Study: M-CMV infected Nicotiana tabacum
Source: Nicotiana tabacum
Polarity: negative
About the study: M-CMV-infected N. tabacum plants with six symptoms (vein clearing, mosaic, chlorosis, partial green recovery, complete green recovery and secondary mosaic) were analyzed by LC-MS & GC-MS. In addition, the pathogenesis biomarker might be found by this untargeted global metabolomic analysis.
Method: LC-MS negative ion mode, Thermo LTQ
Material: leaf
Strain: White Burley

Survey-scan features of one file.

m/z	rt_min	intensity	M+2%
323.4	5.94	1.5e3	-
211.2	5.94	9.8e2	-
407.7	5.95	4.7e3	-
464.8	5.95	4.1e3	-
748.4	5.95	2.6e3	-
777.8	5.95	2.5e3	-
292.6	5.95	2.2e3	-
114.1	5.95	1.9e3	-
191.1	5.95	1.5e3	-
852.5	5.95	1.4e3	-
796.7	5.95	1.4e3	-
954.7	5.95	1.2e3	-
605.5	5.95	1.1e3	-
396.5	5.96	5.9e3	-
804.7	5.96	4.8e3	-
494.6	5.96	4.1e3	-
495.5	5.96	2.7e3	-
878.4	5.96	2.5e3	-
657.2	5.96	2.3e3	-
678.2	5.96	2.3e3	-
221.2	5.96	1.9e3	-
412.0	5.96	1.8e3	-
391.2	5.96	1.6e3	-
209.2	5.96	1.6e3	-
851.5	5.96	1.4e3	-
770.8	5.96	9.7e2	-
865.4	5.96	2.5e3	-
696.3	5.96	2.0e3	-
303.4	5.96	1.9e3	-
409.6	5.96	1.9e3	-
814.6	5.96	1.7e3	-
249.3	5.96	1.1e3	-
808.2	5.97	5.4e3	-
715.5	5.97	2.8e3	-
299.4	5.97	2.2e3	-
616.6	5.97	2.0e3	-
902.9	5.97	1.9e3	-
928.1	5.97	1.8e3	-
918.2	5.97	1.7e3	-
741.8	5.97	1.5e3	-
932.9	5.97	1.4e3	-
307.4	5.97	1.3e3	-
427.2	5.97	1.2e3	-
342.5	5.97	1.1e3	-
762.8	5.98	5.0e3	-
591.6	5.98	4.7e3	-
595.3	5.98	4.6e3	-
599.4	5.98	3.3e3	-
689.0	5.98	3.0e3	-
644.1	5.98	2.8e3	-
910.3	5.98	2.7e3	-
85.0	5.98	2.2e3	-
387.1	5.98	2.1e3	-
126.3	5.98	1.7e3	-
901.7	5.98	1.5e3	-
817.3	5.99	4.6e3	-
507.6	5.99	4.3e3	-
864.2	5.99	3.4e3	-
228.7	5.99	2.9e3	-
708.0	5.99	2.9e3	-
474.7	5.99	2.5e3	-
693.9	5.99	2.3e3	-
894.6	5.99	2.3e3	-
181.1	5.99	2.3e3	-
513.6	5.99	2.0e3	-
589.9	5.99	1.8e3	-
692.2	5.99	1.8e3	-
301.4	5.99	1.5e3	-
826.0	5.99	1.5e3	-
335.6	5.99	1.5e3	-
598.7	5.99	1.4e3	-
515.5	5.99	1.3e3	-
897.7	5.99	9.7e2	-
903.4	5.99	3.3e3	-
697.0	5.99	3.0e3	-
687.7	5.99	2.7e3	-
855.6	5.99	2.1e3	-
388.7	5.99	2.1e3	-
679.0	5.99	1.7e3	-
580.8	5.99	1.7e3	-
169.1	5.99	1.6e3	-
802.6	5.99	1.3e3	-
854.1	5.99	1.2e3	-
782.6	6.00	3.1e3	-
684.2	6.00	2.2e3	-
606.0	6.00	2.0e3	-
294.3	6.00	2.0e3	-
625.3	6.00	1.9e3	-
944.1	6.00	1.8e3	-
698.7	6.00	1.6e3	-
228.2	6.00	1.5e3	-
386.2	6.00	1.0e3	-
505.7	6.01	5.4e3	-
659.0	6.01	4.4e3	-
810.8	6.01	3.6e3	-
479.7	6.01	1.8e3	-
98.0	6.01	1.7e3	-
197.1	6.01	1.2e3	-
801.8	6.01	1.1e3	-
317.7	6.01	4.4e3	-
889.2	6.01	4.0e3	-
421.6	6.01	2.0e3	-
411.6	6.01	1.8e3	-
754.7	6.01	1.6e3	-
826.9	6.01	1.1e3	-
918.8	6.01	1.1e3	-
757.9	6.01	1.0e3	-
654.3	6.02	5.7e3	-
869.6	6.02	3.5e3	-
815.9	6.02	3.0e3	-
226.3	6.02	2.5e3	-
643.7	6.02	2.4e3	-
630.7	6.02	2.4e3	-
678.7	6.02	2.2e3	-
677.6	6.02	2.0e3	-
534.7	6.02	1.9e3	-
612.0	6.02	1.8e3	-
930.0	6.02	1.5e3	-
193.1	6.02	1.3e3	-
144.3	6.03	5.5e3	-
527.6	6.03	4.9e3	-
437.5	6.03	3.6e3	-
689.3	6.03	3.3e3	-
596.6	6.03	3.1e3	-
392.3	6.03	2.8e3	-
604.8	6.03	2.5e3	-
746.7	6.03	2.4e3	-
686.7	6.03	2.0e3	-
579.8	6.03	1.9e3	-
895.5	6.03	1.4e3	-
142.2	6.03	1.1e3	-
566.8	6.04	4.8e3	-
794.6	6.04	4.3e3	-
706.5	6.04	3.6e3	-
608.6	6.04	2.5e3	-
866.0	6.04	2.5e3	-
215.3	6.04	1.8e3	-
493.5	6.04	1.8e3	-
625.8	6.04	1.7e3	-
277.3	6.04	1.5e3	-
278.6	6.04	1.4e3	-
198.2	6.04	1.1e3	-
415.4	6.04	9.3e2	-
905.0	6.04	3.2e3	-
694.9	6.04	2.9e3	-
336.5	6.04	2.0e3	-
893.6	6.04	1.8e3	-
529.7	6.04	1.7e3	-
627.1	6.04	1.7e3	-
941.9	6.04	1.4e3	-
577.7	6.04	1.3e3	-
207.1	6.04	9.2e2	-
653.8	6.05	5.5e3	-
726.7	6.05	4.9e3	-
805.5	6.05	4.5e3	-
388.8	6.05	3.7e3	-
640.4	6.05	3.5e3	-
501.5	6.05	2.9e3	-
328.5	6.05	2.7e3	-
609.6	6.05	2.5e3	-
657.7	6.05	1.8e3	-
509.6	6.05	1.7e3	-
80.9	6.05	1.5e3	-
426.5	6.05	1.4e3	-
613.5	6.05	9.0e2	-
521.7	6.06	4.7e3	-
673.8	6.06	3.5e3	-
687.3	6.06	3.5e3	-
908.1	6.06	3.4e3	-
162.1	6.06	3.0e3	-
611.4	6.06	3.0e3	-
591.9	6.06	2.4e3	-
691.6	6.06	2.2e3	-
932.2	6.06	1.9e3	-
930.6	6.06	1.7e3	-
811.8	6.06	1.7e3	-
725.4	6.06	1.4e3	-
383.4	6.07	4.7e3	-
903.9	6.07	4.5e3	-
610.5	6.07	3.1e3	-
402.2	6.07	2.6e3	-
381.5	6.07	2.5e3	-
672.7	6.07	2.3e3	-
487.6	6.07	2.2e3	-
907.3	6.07	2.1e3	-
704.9	6.07	2.0e3	-
169.1	6.07	1.6e3	-
156.2	6.07	1.4e3	-
298.4	6.07	1.4e3	-
250.3	6.07	1.3e3	-
170.1	6.07	1.3e3	-
794.4	6.07	5.6e3	-
353.3	6.07	4.2e3	-
909.8	6.07	2.3e3	-
371.2	6.07	2.3e3	-
671.6	6.07	2.0e3	-
235.1	6.07	1.9e3	-
829.8	6.07	1.9e3	-
132.0	6.07	1.7e3	-
856.1	6.07	1.6e3	-
